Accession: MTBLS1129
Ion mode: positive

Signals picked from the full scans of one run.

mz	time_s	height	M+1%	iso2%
400.304	471	3.8e3	-	-
496.421	471	3.2e3	-	-
218.151	471	3.0e3	-	-
345.207	471	2.9e3	-	-
91.008	471	2.5e3	-	-
489.361	471	7.7e3	-	-
744.576	471	5.2e3	-	-
351.227	471	3.4e3	-	-
289.250	471	2.1e3	-	-
98.961	472	1.3e4	8	-
91.505	472	1.1e4	-	-
99.513	472	9.4e3	-	-
236.073	472	3.8e3	-	-
865.525	472	3.4e3	-	-
457.347	472	2.6e3	-	-
145.954	472	3.3e3	-	-
167.986	472	3.1e3	-	-
371.098	472	5.5e3	37	24
355.068	472	4.4e3	34	-
559.130	473	1.2e4	45	34
731.541	473	5.4e3	-	-
539.343	473	2.4e3	-	-
142.988	473	5.1e3	-	-
143.959	473	7.7e3	-	-
728.576	473	6.9e3	-	-
383.278	473	4.0e3	-	-
539.351	473	2.1e3	-	-
140.996	474	1.2e4	-	-
893.557	474	4.8e3	46	-
284.913	474	2.9e3	-	-
282.281	474	2.6e3	-	-
229.139	475	5.5e3	-	-
437.195	475	3.4e3	-	-
825.482	475	2.8e3	-	-
840.521	475	2.3e3	68	-
384.308	475	3.2e3	-	-
822.527	475	3.0e3	-	-
184.986	475	1.4e4	-	-
284.910	475	2.8e3	-	-
516.387	476	4.7e3	38	-
92.503	476	2.3e3	-	-
799.543	476	7.9e3	-	-
280.098	476	4.1e3	-	-
413.269	476	5.9e3	-	-
218.151	476	3.0e3	-	-
177.113	476	2.4e3	-	-
820.521	477	6.2e3	-	-
186.981	477	5.3e3	-	-
883.502	477	4.0e3	37	-
489.235	477	4.0e3	-	-
472.362	477	6.7e3	35	-
475.269	477	3.4e3	-	-
863.508	477	2.5e3	-	-
604.439	477	2.3e3	-	-
889.526	478	5.4e3	-	-
271.158	478	2.2e3	-	-
428.335	478	7.3e3	-	-
190.111	478	2.4e3	-	-
507.202	478	3.1e3	25	-
728.566	479	7.1e3	-	-
538.334	479	6.6e3	24	-
147.931	479	4.7e3	-	-
821.527	479	2.9e3	-	-
836.658	479	2.4e3	47	-
515.356	480	2.8e3	-	-
667.558	480	2.2e3	68	-
280.099	480	6.0e3	-	-
310.314	480	5.7e3	-	-
382.319	480	3.3e3	-	-
333.277	481	8.6e3	-	-
389.196	481	5.1e3	-	-
377.242	481	4.8e3	-	-
718.572	481	3.3e3	-	-
284.910	481	2.6e3	-	-
561.417	481	2.5e3	43	-
435.277	481	2.4e3	-	-
391.193	481	2.3e3	-	-
621.439	481	1.1e4	-	-
744.589	481	5.6e3	47	-
166.104	481	5.2e3	-	-
772.611	481	5.2e3	-	-
520.377	481	5.1e3	30	-
836.665	481	2.9e3	-	-
825.480	481	2.7e3	-	-
542.358	481	2.3e3	-	-
789.620	481	6.5e3	-	-
882.492	481	6.3e3	64	-
814.686	481	2.9e3	-	-
167.986	481	2.7e3	-	-
735.582	482	6.1e3	-	-
422.303	482	4.4e3	-	-
321.315	482	2.2e3	-	-
706.590	482	9.0e3	-	-
865.527	482	2.5e3	-	-
111.020	482	4.7e3	-	-
560.413	482	3.6e3	-	-
230.141	482	2.4e3	-	-
280.098	483	3.9e3	-	-
217.104	483	5.5e3	-	-
913.526	483	3.2e3	-	-
229.139	484	6.0e3	-	-
763.602	484	5.4e3	-	-
466.534	484	4.2e3	34	-
774.542	484	3.8e3	-	-
833.584	484	1.0e4	-	-
199.188	484	7.2e3	-	-
812.611	484	5.8e3	-	-
220.023	484	3.5e3	-	-
844.524	484	3.3e3	-	-
720.577	484	3.1e3	-	-
731.525	485	3.7e3	-	-
796.621	485	2.7e3	-	-
395.220	486	1.4e4	21	37
280.095	486	3.0e3	-	-
563.232	486	3.0e3	-	-
797.512	486	2.5e3	-	-
744.589	486	5.7e3	-	-
795.594	486	2.4e3	-	-
511.220	486	2.1e3	-	-
413.265	486	9.0e3	-	-
217.107	486	4.5e3	-	-
627.530	487	2.7e3	-	-
236.073	488	4.9e3	-	-
740.526	488	3.7e3	-	-
597.338	488	2.1e3	-	-
865.512	488	2.1e3	-	-
494.317	488	7.6e3	-	-
450.291	488	6.5e3	-	-
749.526	488	3.9e3	-	-
670.422	488	3.1e3	24	-
700.491	488	2.2e3	-	-
265.253	489	1.0e4	17	-
834.596	489	1.0e4	-	-
766.568	489	8.3e3	33	-
339.182	489	7.0e3	-	-
770.501	489	6.8e3	38	-
876.570	489	6.0e3	-	-
742.551	489	5.8e3	36	-
750.535	489	4.7e3	35	-
872.539	489	4.5e3	33	22
713.445	489	4.3e3	-	-
783.072	489	3.8e3	-	-
469.229	489	3.6e3	-	-
846.527	489	3.3e3	-	-
836.661	489	3.2e3	-	-
599.501	489	3.2e3	-	-
896.538	489	3.0e3	-	-
341.179	489	2.6e3	-	-
745.479	489	2.5e3	-	-
764.542	489	2.4e3	-	-
380.208	489	1.1e4	21	34
794.595	489	8.4e3	27	-
753.523	489	8.3e3	-	-
769.582	489	7.3e3	-	-
301.076	489	5.3e3	20	-
796.515	489	5.0e3	-	-
848.540	489	3.2e3	-	-
553.314	489	2.1e3	-	-
818.595	489	2.1e3	-	-
380.212	489	1.0e4	-	-
816.585	489	3.4e3	42	-
814.572	489	2.7e3	-	-
378.210	489	2.3e3	-	-
739.515	489	2.2e3	-	-
748.525	490	9.2e3	-	-
147.932	490	5.8e3	-	-
158.154	490	2.9e3	-	-
220.023	490	4.3e3	-	-
196.312	491	3.7e3	-	-
383.203	491	6.9e3	-	-
681.579	491	4.8e3	50	-
414.270	491	2.3e3	-	-
271.158	491	2.2e3	-	-
195.156	492	2.2e3	-	-
354.285	492	6.9e3	-	-
651.567	492	4.9e3	47	12
421.235	492	2.2e3	-	-
639.493	493	2.5e3	-	-
677.570	493	2.1e3	-	-
359.240	493	5.6e3	-	-
794.588	493	4.4e3	-	-
792.583	493	3.5e3	-	-
399.254	493	2.4e3	-	-
351.288	493	2.4e3	-	-
171.149	493	2.2e3	-	-
719.628	494	1.3e4	46	14
236.070	495	4.7e3	-	-
230.141	495	2.8e3	-	-
516.388	495	3.9e3	-	-
578.422	496	2.4e3	-	-
494.563	496	1.4e4	-	-
794.597	496	3.6e3	-	-
337.105	496	2.1e3	-	-
164.116	496	2.1e3	-	-
495.574	497	4.6e3	-	-
384.309	497	2.7e3	-	-
428.336	497	6.2e3	-	-
166.104	497	4.9e3	-	-
769.602	497	2.3e3	-	-
399.251	497	2.2e3	-	-
357.137	497	6.7e3	-	-
836.611	497	2.1e3	-	-
744.566	497	4.1e3	-	-
336.325	497	3.6e3	-	-
280.098	499	4.1e3	-	-
568.567	499	2.3e3	36	-
217.107	499	6.3e3	-	-
472.362	499	6.1e3	-	-
171.150	499	2.2e3	-	-
813.683	499	3.0e3	-	-
305.158	499	3.0e3	-	-
190.110	499	2.2e3	-	-
610.575	500	4.8e3	39	-
247.167	500	4.3e3	-	-
271.158	501	2.1e3	-	-
626.394	502	2.4e3	-	-
406.263	502	4.8e3	-	-
341.304	502	4.3e3	-	-
312.089	502	3.7e3	-	-
856.578	502	3.5e3	-	-
272.156	502	2.2e3	-	-
425.212	502	4.0e3	-	-
835.602	502	3.3e3	-	-
718.541	503	3.1e3	37	-
236.073	503	4.8e3	14	-
633.149	503	3.4e3	46	42
770.574	504	2.5e3	-	-
305.152	504	2.5e3	-	-
220.026	504	4.2e3	-	-
284.292	505	2.8e3	-	-
856.584	505	2.8e3	-	-
585.275	506	2.5e3	-	-
584.259	506	2.3e3	-	-
299.140	506	4.8e3	20	-
419.350	506	3.6e3	30	-
133.063	506	2.3e3	-	-
767.543	507	2.3e3	-	-
776.584	507	5.7e3	-	-
236.070	507	4.3e3	-	-
744.558	508	8.2e3	37	-
721.641	508	2.9e3	59	-
709.508	508	6.4e3	24	-
766.540	508	5.7e3	-	-
149.081	508	5.0e3	-	-
735.567	508	3.4e3	-	-
737.518	508	4.6e3	49	-
229.142	509	7.5e3	-	-
685.433	509	6.7e3	-	-
607.390	509	2.4e3	46	-
271.158	509	2.1e3	-	-
693.491	509	7.7e3	41	8
236.073	509	4.4e3	-	-
649.463	510	1.4e4	32	9
284.298	510	1.4e4	24	-
312.330	510	7.6e3	-	-
132.055	510	3.6e3	-	-
167.992	510	3.2e3	-	-
122.096	510	2.2e3	-	-
686.439	511	3.0e3	-	-
672.541	511	2.2e3	-	-
628.513	511	3.8e3	38	-
768.586	511	2.7e3	-	-
473.361	511	7.3e3	28	-
584.484	511	6.0e3	36	-
540.462	511	5.9e3	30	-
727.575	511	4.4e3	-	-
872.532	511	2.5e3	52	-
512.431	512	5.8e3	35	-
383.276	512	3.7e3	-	-
889.526	512	3.3e3	-	-
136.021	512	4.4e3	-	-
383.282	512	3.6e3	-	-
638.609	513	3.5e3	-	-
339.293	513	3.1e3	-	-
236.073	515	4.5e3	-	-
280.098	515	2.9e3	-	-
149.023	515	1.1e4	-	-
167.032	515	3.1e3	-	-
429.239	516	5.6e3	26	18
121.028	516	3.3e3	-	-
445.336	516	2.3e3	-	-
792.586	517	3.3e3	-	-
133.063	517	2.2e3	-	-
166.106	517	5.5e3	-	-
190.107	517	2.2e3	-	-
164.118	518	2.2e3	-	-
383.203	519	3.0e3	-	-
349.182	519	2.7e3	-	-
230.141	519	2.5e3	-	-
217.107	519	6.6e3	-	-
481.285	520	2.7e3	31	-
735.567	520	2.5e3	-	-
767.573	520	2.5e3	-	-
306.132	520	2.1e3	-	-
459.299	520	7.3e3	34	-
504.358	520	4.8e3	27	-
403.237	520	2.8e3	32	-
766.569	521	5.5e3	-	-
229.142	522	6.9e3	-	-
217.104	522	5.7e3	-	-
550.628	523	7.5e3	40	-
236.073	523	3.9e3	-	-
807.568	524	9.8e3	-	-
235.043	525	2.4e3	-	-
321.314	526	2.8e3	22	-
755.536	526	2.8e3	-	-
218.151	526	2.2e3	-	-
248.055	526	4.3e3	-	-
754.533	527	7.0e3	-	-
229.142	527	6.0e3	-	-
217.107	528	5.6e3	-	-
247.167	528	2.7e3	-	-
236.073	528	3.4e3	-	-
220.023	529	5.3e3	-	-
313.328	531	2.2e3	19	-
236.070	531	3.3e3	-	-
441.297	532	4.2e3	-	-
419.317	532	3.1e3	32	-
405.260	533	7.0e3	-	-
220.023	533	5.1e3	-	-
560.502	535	2.3e3	-	-
520.507	535	5.3e3	39	-
217.104	538	5.0e3	-	-
316.933	540	6.4e3	-	-
312.327	540	6.2e3	-	-
280.098	540	6.1e3	-	-
310.315	540	5.6e3	-	-
167.995	540	5.2e3	-	-
409.269	540	3.4e3	-	-
132.055	540	3.1e3	-	-
133.064	540	2.4e3	-	-
217.107	541	6.0e3	-	-
102.092	543	2.1e3	-	-
706.535	543	2.4e3	-	-
236.073	543	3.2e3	-	-
166.107	545	4.4e3	-	-
338.340	548	3.9e3	-	-
236.073	550	3.0e3	-	-
235.043	550	2.5e3	-	-
149.931	552	1.4e4	-	-
338.346	552	3.6e3	-	-
188.957	552	2.5e3	-	-
787.606	553	3.3e3	-	-
270.282	554	2.9e3	-	-
166.104	555	5.1e3	-	-
220.023	555	5.0e3	15	-
190.958	555	2.3e3	-	-
147.931	555	1.4e4	3	-
217.104	557	6.0e3	-	-
166.107	557	4.5e3	-	-
184.073	558	2.4e3	-	-
236.073	561	3.1e3	-	-
229.139	563	5.7e3	-	-
166.108	563	5.0e3	-	-
236.073	563	3.3e3	-	-
406.263	566	2.2e3	-	-
166.104	566	5.0e3	-	-
220.026	566	4.5e3	-	-
429.373	568	4.3e3	35	-
229.142	569	6.1e3	-	-
280.099	570	7.3e3	-	-
310.314	570	6.9e3	-	-
393.215	570	6.5e3	-	-
167.995	570	5.3e3	-	-
141.000	570	4.4e3	-	-
382.315	570	3.3e3	-	-
133.065	570	3.1e3	-	-
179.065	570	3.0e3	-	-
122.097	570	2.7e3	-	-
270.048	570	2.5e3	-	-
806.564	571	4.4e3	-	-
247.167	571	2.1e3	-	-
217.107	571	7.1e3	-	-
229.139	572	6.5e3	-	-
236.070	572	3.4e3	-	-
569.367	573	2.9e3	32	16
338.340	573	2.4e3	-	-
217.107	575	7.8e3	-	-
229.139	576	6.7e3	-	-
152.119	576	2.3e3	-	-
229.142	578	6.9e3	-	-
139.097	583	2.1e3	-	-
229.142	583	6.4e3	-	-
236.070	584	3.4e3	-	-
229.142	587	6.2e3	-	-
230.141	590	2.3e3	-	-
218.151	590	2.3e3	-	-
428.336	591	2.1e3	-	-
533.390	591	2.1e3	-	-
229.139	592	6.8e3	-	-
226.948	592	2.7e3	-	-
338.344	593	2.3e3	-	-
152.118	593	2.3e3	-	-
416.363	594	3.4e3	-	-
190.107	596	2.2e3	-	-
229.142	598	6.7e3	-	-
218.151	598	2.2e3	-	-
332.336	600	1.2e4	-	-
393.212	600	8.9e3	-	-
375.206	600	8.6e3	7	-
